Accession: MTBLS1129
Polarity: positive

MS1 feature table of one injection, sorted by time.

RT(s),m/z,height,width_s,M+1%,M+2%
116,306.049,1.3e4,2,-,-
116,573.142,1.2e4,2,19,-
116,462.100,9.5e3,2,20,-
116,314.046,7.6e3,2,-,-
116,476.039,6.8e3,1,-,-
116,479.286,5.1e3,3,49,-
116,315.055,4.1e3,2,-,-
116,336.069,1.8e4,2,11,8
116,357.248,8.5e3,3,-,-
116,480.072,5.1e3,3,39,-
116,244.165,1.0e4,2,-,-
116,472.280,8.9e3,2,52,-
117,483.274,1.1e4,2,51,-
117,440.967,3.8e3,2,-,-
117,459.598,6.6e3,1,-,-
117,593.299,4.4e3,3,39,-
117,478.572,4.0e3,2,-,-
117,308.687,4.0e3,2,-,-
117,364.705,1.6e4,2,36,-
117,386.688,1.2e4,2,39,-
117,375.695,4.6e3,1,-,-
117,384.185,4.2e3,2,-,-
118,240.102,9.3e3,2,-,-
118,412.697,7.7e3,2,-,-
118,398.177,4.6e3,1,-,-
118,480.254,3.9e3,2,-,-
118,263.596,2.6e4,2,24,-
118,342.165,1.3e4,2,21,-
118,264.095,6.4e3,2,-,-
118,335.514,4.9e3,1,45,-
118,176.067,3.9e3,2,-,-
118,574.128,1.9e4,2,21,-
118,306.542,9.0e3,2,25,-
118,552.734,6.9e3,2,53,-
118,257.975,5.9e3,3,-,-
118,295.165,4.5e3,2,-,-
118,346.967,4.5e3,2,-,-
119,328.694,1.2e4,2,42,-
119,305.085,5.9e3,2,-,-
119,590.123,5.2e3,2,-,-
119,408.223,2.9e4,2,39,-
119,430.204,1.2e4,2,-,-
119,285.134,1.0e4,2,-,-
119,350.705,9.1e3,2,34,-
119,498.230,8.6e3,2,-,-
119,427.196,7.2e3,2,-,-
119,419.212,7.1e3,2,37,-
119,465.703,6.7e3,2,48,-
119,520.210,5.9e3,2,48,-
119,378.133,4.4e3,2,-,-
119,509.222,2.2e4,2,50,-
119,487.240,1.5e4,2,46,-
119,370.209,7.1e3,2,-,-
119,443.720,4.7e3,2,-,-
120,337.815,4.2e3,2,-,-
120,370.537,4.2e3,2,-,-
120,631.278,6.5e3,2,60,-
120,218.151,6.0e3,6,-,-
120,612.757,4.6e3,2,-,-
120,600.345,2.0e4,2,-,-
120,546.805,1.7e4,2,55,-
120,377.522,8.6e3,2,62,-
120,622.324,6.6e3,2,-,-
120,601.772,5.6e3,2,-,-
120,300.677,4.2e3,3,39,-
120,398.205,4.1e3,2,-,-
120,322.658,4.1e3,2,-,-
120,565.775,3.8e3,2,-,-
121,381.700,2.1e4,2,37,-
121,88.953,2.5e4,2,-,-
121,198.940,1.7e4,1,-,-
121,100.112,1.0e4,2,-,-
121,280.098,8.0e3,1,-,-
121,77.037,6.4e3,2,-,-
121,558.284,5.6e3,1,-,-
121,88.026,4.0e3,2,-,-
121,236.073,8.1e3,7,-,-
121,290.945,7.0e3,111,-,-
121,374.878,6.9e3,2,-,-
122,272.936,5.2e3,3,-,-
122,427.223,1.7e4,2,-,-
122,394.218,9.4e3,2,43,-
122,315.678,7.1e3,2,55,-
122,315.186,4.8e3,3,-,-
122,353.192,3.9e3,3,50,-
123,259.153,6.0e3,2,-,-
123,236.999,4.5e3,6,-,-
123,176.555,4.5e3,12,-,-
123,472.240,3.4e4,2,21,-
123,438.743,9.2e3,2,40,-
123,255.598,7.6e3,2,-,-
123,126.990,4.6e3,34,-,-
123,273.058,4.4e3,2,-,-
123,137.045,4.5e3,2,-,-
123,324.683,4.1e3,2,-,-
124,276.181,8.4e3,2,-,-
124,129.979,4.2e3,24,-,-
124,446.905,4.7e3,2,-,-
124,295.128,1.4e4,2,19,-
124,257.979,6.4e3,8,-,-
124,202.013,5.2e3,100,-,-
125,360.202,1.9e4,2,47,-
125,318.164,4.8e3,2,-,-
125,279.092,7.2e3,9,-,-
125,118.122,6.4e3,21,-,-
125,427.141,1.5e4,2,22,7
125,405.159,3.9e3,2,-,-
126,403.716,8.6e3,2,57,-
126,231.910,4.7e3,3,-,-
126,302.194,4.0e3,2,-,-
126,181.070,1.0e4,2,-,-
126,221.656,5.5e3,2,-,-
126,172.070,5.5e3,2,-,-
127,242.100,5.9e3,2,-,-
127,220.117,1.9e4,2,-,-
127,195.123,1.2e4,2,-,-
127,117.038,4.4e3,2,-,-
127,218.974,4.4e3,3,-,-
127,449.207,4.4e3,2,-,-
128,152.070,4.1e3,2,-,-
128,255.942,1.1e4,3,-,-
128,300.689,7.0e3,2,-,-
128,310.177,4.4e3,2,27,-
129,424.196,1.0e4,2,48,-
129,409.172,5.8e3,2,34,-
129,70.013,5.2e3,88,-,-
129,247.128,3.1e4,2,-,-
129,450.262,9.2e3,2,59,-
129,345.251,7.4e3,2,18,-
129,201.124,6.4e3,3,15,-
129,236.073,6.2e3,4,-,-
129,347.850,6.2e3,2,63,-
129,461.251,6.1e3,2,-,-
129,406.200,5.8e3,2,-,-
129,521.265,5.1e3,2,-,-
130,263.154,6.7e3,4,-,-
130,431.537,5.4e3,2,59,-
130,267.169,1.4e4,2,-,-
130,333.212,9.1e3,2,18,-
130,533.327,7.5e3,2,-,-
130,506.462,6.2e3,2,-,-
130,286.141,5.0e3,2,-,-
130,506.661,4.7e3,2,-,-
130,485.249,4.5e3,2,65,-
130,632.826,4.1e3,2,42,-
131,218.151,6.4e3,5,-,-
131,390.212,6.3e3,2,51,-
131,243.133,5.8e3,2,-,-
131,506.261,4.6e3,2,-,-
131,139.018,9.7e3,131,-,-
131,185.022,7.7e3,66,-,-
131,257.979,6.4e3,6,-,-
131,218.974,4.7e3,12,-,-
131,557.339,4.2e3,2,-,-
131,349.148,5.0e3,2,-,-
132,408.886,7.1e3,2,70,-
132,343.127,3.8e3,2,-,-
132,207.110,1.0e4,2,-,-
132,255.945,1.2e4,8,-,-
132,389.237,6.1e3,2,-,-
132,201.043,4.6e3,2,-,-
133,334.162,7.6e3,3,-,-
133,408.935,5.3e3,2,-,-
133,254.135,8.5e3,2,-,-
133,173.081,6.0e3,2,-,-
133,402.189,5.5e3,2,-,-
133,403.564,5.4e3,2,70,-
133,409.183,4.8e3,2,-,-
133,433.564,4.2e3,2,-,-
133,482.755,4.0e3,2,50,-
133,345.212,8.0e3,2,-,-
133,446.261,7.9e3,2,-,-
133,316.143,6.4e3,1,29,-
133,593.327,6.3e3,2,29,-
133,195.062,5.1e3,2,-,-
134,228.100,7.1e3,2,-,-
134,236.070,5.9e3,8,-,-
134,356.205,5.3e3,2,41,-
134,517.260,1.8e4,3,-,-
134,384.184,1.4e4,2,38,-
134,729.407,8.6e3,2,-,-
134,472.757,5.8e3,2,57,-
134,231.907,5.2e3,10,-,-
134,485.354,1.2e4,2,28,-
134,256.459,5.5e3,2,45,-
135,621.758,5.2e3,2,74,-
135,243.181,4.0e3,2,-,-
135,424.699,4.5e3,2,-,-
135,380.209,6.5e3,2,43,-
135,169.045,4.2e3,70,-,-
135,536.799,4.2e3,2,-,-
136,142.976,2.4e4,25,-,-
136,586.339,1.2e4,3,64,-
136,480.262,7.3e3,2,-,-
136,403.876,6.4e3,2,56,-
136,270.191,4.9e3,3,-,-
136,532.278,4.2e3,3,-,-
136,229.155,1.7e4,3,-,-
136,257.975,5.8e3,8,23,-
136,476.756,6.6e3,2,-,-
